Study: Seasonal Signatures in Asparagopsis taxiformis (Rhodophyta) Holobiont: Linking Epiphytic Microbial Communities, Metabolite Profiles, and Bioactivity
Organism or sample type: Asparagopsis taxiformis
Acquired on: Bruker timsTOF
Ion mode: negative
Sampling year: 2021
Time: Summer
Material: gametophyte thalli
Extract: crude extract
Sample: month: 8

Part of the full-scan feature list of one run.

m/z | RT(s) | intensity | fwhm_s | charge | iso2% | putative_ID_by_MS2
165.0412 | 584 | 9.4e3 | 12 | - | - |
339.3271 | 586 | 2.7e4 | 14 | 1 | - |
600.4666 | 586 | 2.1e4 | 8 | 1 | - |
686.3085 | 588 | 3.9e4 | 19 | 1 | 6 |
561.4198 | 588 | 2.0e4 | 9 | 1 | - |
817.5140 | 588 | 1.7e4 | 8 | 1 | - |
700.3245 | 588 | 6.8e3 | 16 | 1 | - |
295.2647 | 592 | 1.0e5 | 13 | 1 | 2 |
779.4986 | 592 | 3.9e4 | 7 | 1 | - |
605.4460 | 592 | 2.4e4 | 9 | 1 | - |
651.4958 | 592 | 9.4e3 | 9 | 1 | - |
867.5298 | 592 | 9.0e3 | 7 | - | - |
720.2945 | 594 | 9.1e3 | 10 | 1 | - |
616.4617 | 594 | 8.0e3 | 8 | - | - |
614.4832 | 595 | 6.0e3 | 8 | - | - |
575.4354 | 598 | 8.3e4 | 7 | 1 | 11 |
589.4511 | 598 | 1.1e4 | 6 | 1 | - |
383.3529 | 601 | 9.9e3 | 7 | - | - |
793.5136 | 605 | 7.9e5 | 6 | 1 | 15 |
283.2645 | 605 | 6.0e5 | 8 | 1 | 2 |
658.2772 | 607 | 5.1e4 | 10 | 1 | 5 |
693.4711 | 607 | 1.9e4 | 14 | 1 | 11 |
613.5601 | 607 | 9.7e3 | 7 | 1 | - |
672.2931 | 607 | 7.6e3 | 10 | 1 | - |
819.5293 | 608 | 6.1e4 | 7 | 1 | 16 |
309.2804 | 612 | 4.4e4 | 9 | 1 | - |
769.5019 | 612 | 4.1e4 | 7 | 1 | 13 | PG 36:4, C42H75O10P [M-H]-
561.4559 | 612 | 8.0e3 | 7 | - | - |
853.5308 | 612 | 6.8e3 | 9 | 1 | - |
589.4509 | 614 | 1.4e4 | 9 | 1 | 15 |
813.4792 | 614 | 1.3e4 | 8 | 1 | - |
453.3952 | 614 | 1.0e4 | 25 | 1 | - |
451.2931 | 614 | 8.5e3 | 109 | - | - |
719.4868 | 616 | 3.4e4 | 8 | 1 | - |
741.5161 | 616 | 1.1e4 | 15 | 1 | 15 |
603.4666 | 616 | 9.5e3 | 9 | 1 | - |
376.2967 | 619 | 2.0e4 | 65 | - | - |
439.3794 | 619 | 1.0e4 | 15 | 1 | - |
389.3095 | 623 | 5.0e4 | 62 | 1 | 7 |
745.5024 | 623 | 1.3e4 | 13 | 1 | - |
575.4716 | 623 | 1.1e4 | 9 | 1 | - |
653.5112 | 623 | 9.4e3 | 9 | 1 | - |
421.8328 | 623 | 8.5e3 | 5 | - | - |
381.3740 | 625 | 5.2e4 | 26 | 1 | 4 |
467.4110 | 625 | 1.1e4 | 22 | 1 | - |
375.2939 | 627 | 7.5e4 | 65 | - | - |
515.4145 | 627 | 4.1e4 | 8 | 1 | - |
670.5095 | 627 | 1.8e4 | 8 | 1 | - |
720.2951 | 627 | 6.8e3 | 11 | - | - |
707.4868 | 629 | 1.0e4 | 11 | 1 | - |
815.4952 | 630 | 1.4e5 | 8 | 1 | 15 |
829.5102 | 630 | 4.3e4 | 8 | 1 | 17 |
805.4655 | 630 | 2.0e4 | 8 | 1 | 40 |
779.4955 | 630 | 8.9e3 | 8 | 1 | - |
821.5447 | 634 | 5.4e4 | 7 | 1 | 17 |
847.5602 | 634 | 1.6e4 | 7 | 1 | - |
329.2886 | 636 | 4.5e4 | 54 | 1 | 6 |
657.4753 | 636 | 1.0e4 | 7 | 1 | - |
297.2804 | 638 | 1.2e4 | 7 | - | - |
837.5370 | 640 | 1.2e4 | 22 | 1 | - |
313.0790 | 640 | 5.8e3 | 15 | 1 | - |
365.2852 | 642 | 4.8e4 | 13 | 1 | 4 |
411.2908 | 642 | 1.8e4 | 11 | 1 | - |
841.5106 | 642 | 1.1e4 | 9 | 1 | - |
239.0603 | 642 | 1.1e4 | 15 | 1 | - |
720.2940 | 642 | 9.8e3 | 20 | 1 | - |
645.4778 | 643 | 1.6e4 | 9 | 1 | - |
443.8455 | 643 | 8.1e3 | 17 | 2 | - |
112.9858 | 645 | 3.8e4 | 68 | - | - |
619.4835 | 645 | 2.3e4 | 79 | - | - |
671.4931 | 645 | 1.3e4 | 9 | 1 | - |
695.4281 | 645 | 6.4e3 | 9 | - | - |
831.5010 | 645 | 6.0e3 | 9 | - | - |
130.9443 | 647 | 9.4e3 | 42 | - | - |
715.6095 | 647 | 9.3e3 | 66 | - | - |
831.6750 | 647 | 9.3e3 | 65 | 1 | - |
367.3584 | 649 | 9.9e4 | 18 | 1 | 4 |
701.5940 | 649 | 3.1e4 | 68 | 1 | 22 |
422.8404 | 649 | 2.4e4 | 7 | 2 | - |
162.9827 | 649 | 1.5e4 | 7 | - | - |
713.4373 | 652 | 1.4e4 | 9 | 1 | - |
663.4880 | 652 | 1.3e4 | 82 | - | - |
547.4221 | 652 | 6.2e3 | 99 | - | - |
336.3274 | 654 | 1.3e5 | 6 | 1 | - |
533.3523 | 654 | 2.5e4 | 59 | 1 | 17 |
326.2705 | 654 | 2.1e4 | 9 | 1 | - |
641.5732 | 654 | 2.0e4 | 46 | 1 | 20 |
785.6695 | 654 | 1.6e4 | 70 | - | - |
648.3116 | 654 | 1.4e4 | 9 | 1 | - |
668.3183 | 654 | 1.4e4 | 18 | 1 | - |
659.4923 | 654 | 1.2e4 | 9 | 1 | - |
435.8479 | 654 | 1.1e4 | 9 | 2 | - |
736.2891 | 654 | 9.9e3 | 11 | 1 | - |
551.3630 | 654 | 9.4e3 | 70 | - | - |
396.3483 | 654 | 6.6e3 | 7 | - | - |
847.5689 | 654 | 5.7e3 | 11 | 1 | 42 |
678.5523 | 656 | 3.1e4 | 48 | - | - |
679.5484 | 656 | 3.0e4 | 51 | 1 | 17 |
239.0780 | 656 | 2.4e4 | 88 | 1 | 15 |
453.2711 | 656 | 1.7e4 | 76 | 1 | - |
529.4627 | 656 | 1.6e4 | 71 | 1 | - |
681.4118 | 656 | 8.4e3 | 9 | 1 | - |
611.3297 | 656 | 5.9e3 | 50 | 1 | 23 |
654.3024 | 658 | 4.4e4 | 7 | 1 | - |
484.3056 | 658 | 3.0e4 | 7 | 1 | - |
867.5263 | 660 | 1.2e5 | 7 | 1 | 17 |
881.5419 | 660 | 3.0e4 | 7 | 1 | 17 |
857.4973 | 660 | 2.5e4 | 7 | 1 | 50 |
462.3591 | 660 | 2.1e4 | 7 | 1 | - |
380.7144 | 660 | 6.0e3 | 44 | - | - |
677.4492 | 660 | 5.6e3 | 55 | 1 | 37 |
519.3909 | 662 | 3.5e5 | 99 | 1 | 12 |
687.5785 | 662 | 1.7e5 | 66 | 1 | 22 |
473.3854 | 662 | 1.3e5 | 77 | 1 | 11 |
617.4824 | 662 | 1.1e5 | 79 | 1 | - |
533.4065 | 662 | 5.2e4 | 75 | 1 | 14 |
449.2946 | 662 | 3.2e4 | 105 | 1 | - |
579.3577 | 662 | 1.6e4 | 74 | 1 | 21 |
114.9341 | 662 | 1.2e4 | 49 | - | - |
786.6720 | 662 | 1.1e4 | 70 | - | - |
365.1644 | 662 | 9.4e3 | 103 | - | - |
564.4635 | 662 | 5.7e3 | 11 | - | - |
116.9286 | 663 | 2.2e5 | 50 | - | - |
117.9288 | 663 | 2.7e4 | 48 | - | - |
620.4840 | 663 | 7.4e3 | 80 | 1 | - |
664.4903 | 663 | 6.9e3 | 83 | - | - |
549.3836 | 663 | 6.7e3 | 92 | - | - |
817.5104 | 665 | 6.1e4 | 13 | 1 | 16 |
741.4795 | 665 | 2.8e4 | 7 | 1 | - |
831.5252 | 665 | 1.6e4 | 7 | 1 | - |
807.4809 | 665 | 1.3e4 | 9 | 1 | 47 |
743.5308 | 665 | 1.1e4 | 13 | 1 | - |
271.2284 | 665 | 8.8e3 | 129 | 1 | - |
755.4958 | 665 | 6.2e3 | 7 | - | - |
839.5498 | 665 | 5.5e3 | 23 | 1 | - |
769.5467 | 667 | 1.1e5 | 15 | 1 | 13 |
767.4944 | 671 | 4.9e4 | 9 | 1 | - |
721.5009 | 671 | 2.4e4 | 11 | 1 | 16 |
282.2804 | 671 | 2.0e4 | 9 | 1 | - |
781.5099 | 671 | 1.3e4 | 9 | 1 | - |
757.4658 | 671 | 1.1e4 | 9 | 1 | 44 |
411.3845 | 671 | 8.4e3 | 8 | - | - |
686.3083 | 673 | 2.9e5 | 9 | 1 | 5 |
747.5176 | 673 | 5.2e4 | 11 | 1 | 13 |
700.3239 | 673 | 3.4e4 | 9 | 1 | 6 |
676.2794 | 673 | 2.3e4 | 9 | 1 | 36 |
516.2876 | 673 | 6.3e3 | 9 | - | - |
509.3619 | 675 | 1.3e5 | 55 | 1 | 41 |
677.5497 | 675 | 6.0e4 | 51 | - | - |
773.5334 | 675 | 5.2e4 | 9 | 1 | 13 | C42H79O10P [M-H]-
653.4589 | 675 | 2.4e4 | 54 | 1 | 54 |
434.3088 | 675 | 1.8e4 | 8 | - | - |
587.3397 | 675 | 1.5e4 | 73 | 1 | 53 |
802.5235 | 675 | 1.4e4 | 8 | 1 | - |
443.2425 | 675 | 1.1e4 | 74 | 1 | 42 |
837.5363 | 675 | 8.3e3 | 17 | 1 | - |
648.3115 | 675 | 7.6e3 | 11 | - | - |
704.2989 | 677 | 5.9e5 | 16 | 1 | 5 |
718.3146 | 677 | 2.8e5 | 19 | 1 | 6 | C37H42F2N7O6-
312.2911 | 677 | 1.1e5 | 17 | 1 | 3 |
694.2701 | 677 | 1.1e5 | 14 | 1 | 33 |
381.3738 | 677 | 7.3e4 | 20 | 1 | 4 |
311.2958 | 677 | 3.7e4 | 7 | - | - |
100.9337 | 677 | 3.0e4 | 86 | - | - |
409.0118 | 677 | 1.5e4 | 16 | 1 | - |
423.0274 | 678 | 1.5e4 | 21 | 1 | - |
353.3429 | 680 | 2.5e4 | 14 | 1 | - |
337.3116 | 680 | 1.8e4 | 8 | 1 | - |
843.5262 | 680 | 6.6e3 | 6 | 1 | - |
460.3432 | 682 | 1.0e4 | 7 | - | - |
483.3483 | 683 | 1.9e4 | 8 | 1 | - |
185.0609 | 683 | 5.5e3 | 6 | - | - |
136.8919 | 684 | 1.3e4 | 41 | - | - |
134.8947 | 686 | 3.6e4 | 41 | - | - |
552.4636 | 691 | 8.1e3 | 8 | 1 | - |
676.2688 | 693 | 1.6e4 | 15 | 1 | - |
690.2837 | 695 | 2.4e4 | 17 | 1 | 8 |
284.2601 | 695 | 9.7e3 | 17 | 1 | - |
196.9026 | 696 | 5.6e3 | 52 | - | - |
983.5948 | 699 | 1.4e4 | 13 | 1 | 22 |
122.9696 | 700 | 1.1e4 | 10 | - | - |
997.6098 | 700 | 9.3e3 | 13 | 1 | 22 |
236.9166 | 701 | 2.2e4 | 17 | - | - |
200.8933 | 701 | 6.0e3 | 13 | - | - |
118.9248 | 702 | 1.6e4 | 17 | - | - |
276.8753 | 702 | 1.4e4 | 17 | - | - |
238.9124 | 702 | 1.2e4 | 17 | - | - |
937.5893 | 702 | 7.2e3 | 14 | 1 | - |
198.8976 | 704 | 6.2e3 | 24 | - | - |
244.8752 | 725 | 5.8e3 | 28 | - | - |
194.9061 | 726 | 4.2e4 | 44 | - | - |
195.9062 | 726 | 6.9e3 | 42 | - | - |
294.9043 | 728 | 1.7e4 | 26 | - | - |
334.8968 | 729 | 2.3e4 | 26 | 1 | - |
440.8609 | 729 | 1.1e4 | 21 | - | - |
188.9396 | 730 | 2.5e4 | 36 | - | - |
206.9503 | 730 | 1.1e4 | 34 | - | - |
100.9859 | 730 | 8.4e3 | 28 | - | - |
506.8330 | 730 | 7.4e3 | 21 | - | - |
612.7979 | 730 | 6.1e3 | 18 | - | - |
400.8685 | 731 | 2.4e4 | 24 | 1 | - |
228.9322 | 731 | 1.8e4 | 33 | - | - |
312.9147 | 731 | 8.2e3 | 29 | - | - |
144.9756 | 737 | 8.5e3 | 25 | - | - |
264.9090 | 747 | 5.6e3 | 32 | - | - |
194.9466 | 774 | 9.9e3 | 36 | - | - |
196.8951 | 775 | 1.6e4 | 43 | - | - |
176.9360 | 784 | 1.8e4 | 42 | - | - |
256.9027 | 784 | 8.4e3 | 39 | - | - |
239.0779 | 823 | 2.6e4 | 10 | 1 | 10 |
261.0598 | 823 | 6.2e3 | 10 | - | - |
293.1763 | 826 | 5.3e4 | 6 | 1 | - | C17H25O4-
236.1057 | 826 | 1.6e4 | 6 | 1 | - |
221.1550 | 826 | 1.0e4 | 6 | - | - |
334.8966 | 829 | 8.2e3 | 29 | - | - |
228.9321 | 830 | 1.2e4 | 34 | - | - |
122.9677 | 831 | 6.8e3 | 42 | - | - |
294.9042 | 832 | 7.9e3 | 33 | - | - |
400.8684 | 832 | 5.8e3 | 27 | - | - |
206.9503 | 833 | 8.4e3 | 36 | - | - |
188.9396 | 834 | 2.0e4 | 37 | - | - |
277.1844 | 835 | 6.8e3 | 7 | - | - |
235.1215 | 836 | 9.7e3 | 6 | - | - |
221.1548 | 836 | 6.7e3 | 8 | - | - |
265.1482 | 838 | 1.3e4 | 6 | - | - |
311.1690 | 841 | 5.8e3 | 7 | - | - |
309.1746 | 842 | 1.0e4 | 5 | - | - |
353.2009 | 844 | 5.8e3 | 5 | - | - |
473.2823 | 854 | 5.9e3 | 5 | - | - |
365.1642 | 856 | 7.5e3 | 31 | - | - |
199.1703 | 861 | 5.6e3 | 7 | - | - |
408.2677 | 862 | 7.0e3 | 36 | - | - |
718.3146 | 863 | 7.2e3 | 34 | 1 | - |
473.3853 | 864 | 1.0e4 | 30 | 1 | - |
690.2834 | 864 | 7.0e3 | 31 | - | - |
312.2910 | 865 | 6.1e3 | 31 | - | - |
407.2654 | 866 | 2.4e4 | 36 | - | - |
329.2884 | 866 | 1.6e4 | 34 | 1 | - |
305.1978 | 867 | 1.4e4 | 37 | - | - |
509.3618 | 867 | 6.2e3 | 27 | - | - |
389.3094 | 868 | 7.0e3 | 35 | 1 | - |
225.1859 | 868 | 6.7e3 | 5 | - | - |
686.3085 | 870 | 1.1e4 | 26 | 1 | - |
443.2422 | 872 | 9.8e3 | 29 | - | - |
700.3242 | 873 | 1.1e4 | 31 | 1 | - |
205.1599 | 879 | 3.6e4 | 8 | 1 | - |
239.2020 | 882 | 6.5e3 | 7 | - | - |
227.2020 | 889 | 6.6e4 | 6 | 1 | - |
